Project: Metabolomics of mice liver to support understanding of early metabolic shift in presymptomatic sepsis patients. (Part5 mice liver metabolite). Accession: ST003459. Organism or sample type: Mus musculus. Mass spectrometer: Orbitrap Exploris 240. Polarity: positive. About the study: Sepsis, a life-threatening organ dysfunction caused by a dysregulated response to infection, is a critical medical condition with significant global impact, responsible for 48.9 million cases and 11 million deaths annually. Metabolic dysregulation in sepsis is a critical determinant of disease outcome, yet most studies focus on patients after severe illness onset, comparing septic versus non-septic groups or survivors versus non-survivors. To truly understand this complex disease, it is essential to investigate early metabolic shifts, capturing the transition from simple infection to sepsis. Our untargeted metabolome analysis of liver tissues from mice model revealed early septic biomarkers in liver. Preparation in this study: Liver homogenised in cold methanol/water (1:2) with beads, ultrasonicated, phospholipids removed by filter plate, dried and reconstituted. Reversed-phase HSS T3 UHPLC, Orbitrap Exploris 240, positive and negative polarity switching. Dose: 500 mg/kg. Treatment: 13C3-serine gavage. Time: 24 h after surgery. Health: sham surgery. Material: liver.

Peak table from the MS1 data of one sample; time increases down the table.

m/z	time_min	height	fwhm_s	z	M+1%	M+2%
719.426	6.98	2.9e5	3	-	-	-
696.645	6.98	2.6e5	3	-	-	-
843.446	6.98	1.9e5	3	-	-	-
686.369	6.98	1.4e5	4	-	-	-
320.207	6.99	1.2e6	3	-	-	-
763.709	6.99	7.3e5	3	-	-	-
902.291	6.99	5.9e5	3	-	-	-
831.424	6.99	4.4e5	3	-	-	-
724.675	6.99	4.3e5	3	-	-	-
765.017	6.99	4.1e5	3	-	-	-
767.627	6.99	3.9e5	3	-	-	-
632.083	6.99	3.5e5	3	2	55	-
632.336	6.99	3.0e5	4	-	-	-
902.475	6.99	2.6e5	3	-	-	-
828.517	6.99	2.0e5	3	-	-	-
709.017	7.00	1.1e6	3	-	-	-
708.803	7.00	1.1e6	3	-	-	-
708.874	7.00	1.0e6	3	-	-	-
708.946	7.00	1.0e6	3	-	-	-
537.838	7.00	9.0e5	3	-	-	-
618.888	7.00	8.9e5	3	-	-	-
902.110	7.00	8.7e5	3	-	-	-
708.732	7.00	8.6e5	3	-	-	-
901.838	7.00	8.5e5	3	-	-	-
827.185	7.00	8.3e5	3	-	-	-
826.603	7.00	8.1e5	3	-	-	-
709.089	7.00	7.4e5	3	-	-	-
901.747	7.00	7.3e5	3	-	-	-
299.110	7.00	6.6e5	2	-	-	-
902.201	7.00	6.6e5	3	-	-	-
366.237	7.00	6.3e5	3	-	-	-
724.425	7.00	4.6e5	3	-	-	-
902.383	7.00	4.3e5	3	-	-	-
763.019	7.00	3.2e5	4	-	-	-
665.375	7.00	3.2e5	3	-	-	-
708.662	7.00	3.1e5	3	2	112	-
765.095	7.00	3.1e5	3	-	-	-
826.520	7.00	3.0e5	3	-	-	-
764.942	7.00	3.0e5	3	-	-	-
557.283	7.00	2.9e5	4	-	-	-
828.599	7.00	2.9e5	3	-	-	-
704.405	7.00	2.9e5	3	-	-	-
763.866	7.00	2.8e5	3	-	-	-
828.765	7.00	2.7e5	3	-	-	-
213.160	7.00	2.5e5	4	-	-	-
767.549	7.00	2.5e5	4	-	-	-
709.374	7.00	2.3e5	3	-	-	-
767.393	7.00	2.1e5	5	-	-	-
116.986	7.00	1.5e5	54	-	-	-
626.949	7.01	8.9e5	3	1	23	-
783.435	7.01	8.4e5	4	2	148	-
417.250	7.01	7.8e5	3	-	-	-
423.275	7.01	7.6e5	3	-	-	-
227.212	7.01	6.6e5	3	-	-	-
827.269	7.01	6.4e5	4	-	-	-
197.078	7.01	3.3e5	3	-	-	-
780.426	7.01	2.6e5	3	-	-	-
789.181	7.01	2.2e5	4	-	-	-
317.125	7.01	1.7e5	5	-	-	-
803.143	7.01	1.5e5	3	-	-	-
754.407	7.01	1.5e5	9	-	-	-
627.149	7.02	1.1e6	4	-	-	-
627.551	7.02	9.6e5	3	-	-	-
784.185	7.02	7.8e5	4	2	59	-
570.847	7.02	7.7e5	3	-	-	-
627.751	7.02	3.6e5	3	-	-	-
522.792	7.02	3.5e5	3	-	-	-
621.853	7.02	3.1e5	3	-	-	-
891.486	7.02	3.1e5	3	-	-	-
756.950	7.02	2.7e5	3	-	-	-
675.381	7.02	2.5e5	3	3	108	-
626.393	7.02	2.2e5	3	-	-	-
710.514	7.02	1.7e5	3	-	-	-
522.625	7.02	1.6e5	3	-	-	-
509.073	7.04	1.0e6	3	-	-	-
529.330	7.04	9.4e5	2	-	-	-
787.440	7.04	9.3e5	3	-	-	-
445.288	7.04	8.8e5	3	2	40	-
509.274	7.04	7.4e5	2	-	-	-
508.873	7.04	6.6e5	3	-	-	-
630.353	7.04	6.4e5	3	-	-	-
641.586	7.04	5.6e5	3	-	-	-
629.752	7.04	4.5e5	3	-	-	-
891.769	7.04	3.6e5	3	-	-	-
641.335	7.04	3.5e5	3	-	-	-
855.447	7.04	3.4e5	5	-	-	-
762.414	7.04	2.8e5	3	-	-	-
752.746	7.04	1.6e5	5	-	-	-
630.153	7.05	8.7e5	4	-	-	-
629.953	7.05	8.5e5	3	-	-	-
787.189	7.05	7.8e5	3	2	89	-
786.938	7.05	5.1e5	4	1	74	-
593.337	7.05	4.2e5	3	-	-	-
790.448	7.05	4.2e5	3	-	-	-
630.554	7.05	3.0e5	3	-	-	-
525.128	7.05	1.9e5	3	-	-	-
308.900	7.05	1.3e5	13	-	-	-
441.308	7.05	1.2e5	3	-	-	-
203.121	7.06	6.4e5	4	-	-	-
512.345	7.06	4.6e5	3	-	-	-
364.234	7.06	4.4e5	3	-	-	-
741.412	7.06	3.5e5	4	2	65	-
866.314	7.06	2.7e5	3	-	-	-
858.461	7.06	2.3e5	5	-	-	-
158.118	7.06	2.2e5	3	-	-	-
141.091	7.06	2.2e5	11	-	-	-
735.407	7.06	1.7e5	3	-	-	-
467.301	7.07	7.1e5	3	-	-	-
708.358	7.07	5.0e5	2	3	152	-
707.388	7.07	4.9e5	3	2	104	-
398.208	7.07	4.3e5	4	-	-	-
868.461	7.07	4.2e5	5	-	-	-
706.392	7.07	3.6e5	5	2	84	-
676.880	7.07	3.3e5	3	-	-	-
325.222	7.07	2.8e5	4	-	-	-
677.131	7.07	2.3e5	3	-	-	-
723.055	7.07	1.5e5	4	-	-	-
658.792	7.08	9.5e5	3	-	-	-
723.397	7.08	3.6e5	5	-	-	-
868.317	7.08	3.5e5	3	-	-	-
756.417	7.08	3.1e5	3	2	116	-
856.119	7.08	2.5e5	5	3	138	-
867.262	7.08	2.2e5	3	-	-	-
845.964	7.09	9.8e5	3	-	-	-
870.267	7.09	8.2e5	3	-	-	-
840.246	7.09	8.1e5	2	-	-	-
769.517	7.09	7.9e5	3	1	64	-
769.060	7.09	7.8e5	3	-	-	-
846.067	7.09	7.6e5	3	-	-	-
489.315	7.09	7.5e5	3	2	62	-
769.151	7.09	7.2e5	4	-	-	-
769.335	7.09	6.8e5	3	-	-	-
846.168	7.09	6.2e5	3	-	-	-
870.667	7.09	6.1e5	3	-	-	-
870.066	7.09	6.0e5	3	-	-	-
770.607	7.09	5.9e5	3	-	-	-
846.266	7.09	5.9e5	3	1	42	-
449.276	7.09	5.9e5	4	1	30	-
770.426	7.09	5.8e5	3	-	-	-
770.334	7.09	5.8e5	3	1	58	-
654.730	7.09	5.2e5	4	3	134	-
845.867	7.09	4.5e5	3	2	109	-
770.884	7.09	4.5e5	3	-	-	-
770.791	7.09	4.3e5	3	-	-	-
771.065	7.09	4.2e5	6	-	-	-
840.747	7.09	4.1e5	3	-	-	-
551.295	7.09	4.0e5	3	-	-	-
725.390	7.09	4.0e5	3	-	-	-
847.569	7.09	3.5e5	4	-	-	-
846.571	7.09	3.4e5	5	-	-	-
846.463	7.09	3.3e5	4	-	-	-
723.151	7.09	3.1e5	3	2	48	-
705.223	7.09	3.0e5	5	-	-	-
471.258	7.09	2.9e5	3	-	-	-
86.096	7.09	2.5e5	5	-	-	-
88.968	7.09	1.7e5	37	-	-	-
87.080	7.09	1.3e5	7	-	-	-
870.468	7.10	1.0e6	3	1	19	-
511.328	7.10	8.6e5	3	-	-	-
769.244	7.10	7.1e5	3	1	42	-
708.934	7.10	7.0e5	2	-	-	-
684.130	7.10	5.7e5	3	-	-	-
88.022	7.10	5.7e5	3	-	-	-
771.447	7.10	5.3e5	3	-	-	-
856.065	7.10	5.2e5	3	3	95	-
770.971	7.10	5.2e5	5	-	-	-
684.381	7.10	5.1e5	3	-	-	-
621.060	7.10	5.1e5	3	3	86	-
769.427	7.10	4.7e5	5	-	-	-
285.131	7.10	4.5e5	3	-	-	-
725.558	7.10	4.2e5	3	-	-	-
167.107	7.10	4.2e5	6	-	-	-
834.428	7.10	4.1e5	5	-	-	-
705.306	7.10	3.9e5	2	-	-	-
823.935	7.10	3.4e5	3	-	-	-
769.606	7.10	3.1e5	3	-	-	-
719.052	7.10	3.1e5	5	3	88	-
857.065	7.10	2.6e5	3	-	-	-
706.223	7.10	2.5e5	3	-	-	-
785.188	7.10	2.3e5	3	-	-	-
664.331	7.10	2.2e5	3	-	-	-
227.128	7.10	2.1e5	3	-	-	-
165.091	7.10	1.6e5	7	-	-	-
90.977	7.10	1.4e5	17	-	-	-
473.279	7.11	1.1e6	3	-	-	-
753.411	7.11	1.1e6	3	2	79	-
566.299	7.11	8.8e5	2	-	-	-
620.009	7.11	4.1e5	3	-	-	-
764.406	7.11	3.6e5	6	-	-	-
729.433	7.11	3.4e5	4	-	-	-
909.730	7.11	3.3e5	3	-	-	-
784.940	7.11	3.1e5	4	-	-	-
718.094	7.13	1.2e6	3	-	-	-
861.112	7.13	1.1e6	3	-	-	-
861.312	7.13	1.1e6	3	-	-	-
281.184	7.13	1.1e6	4	-	-	-
717.427	7.13	8.6e5	3	-	-	-
860.911	7.13	8.4e5	3	-	-	-
615.368	7.13	7.9e5	3	-	-	-
758.276	7.13	7.0e5	3	-	-	-
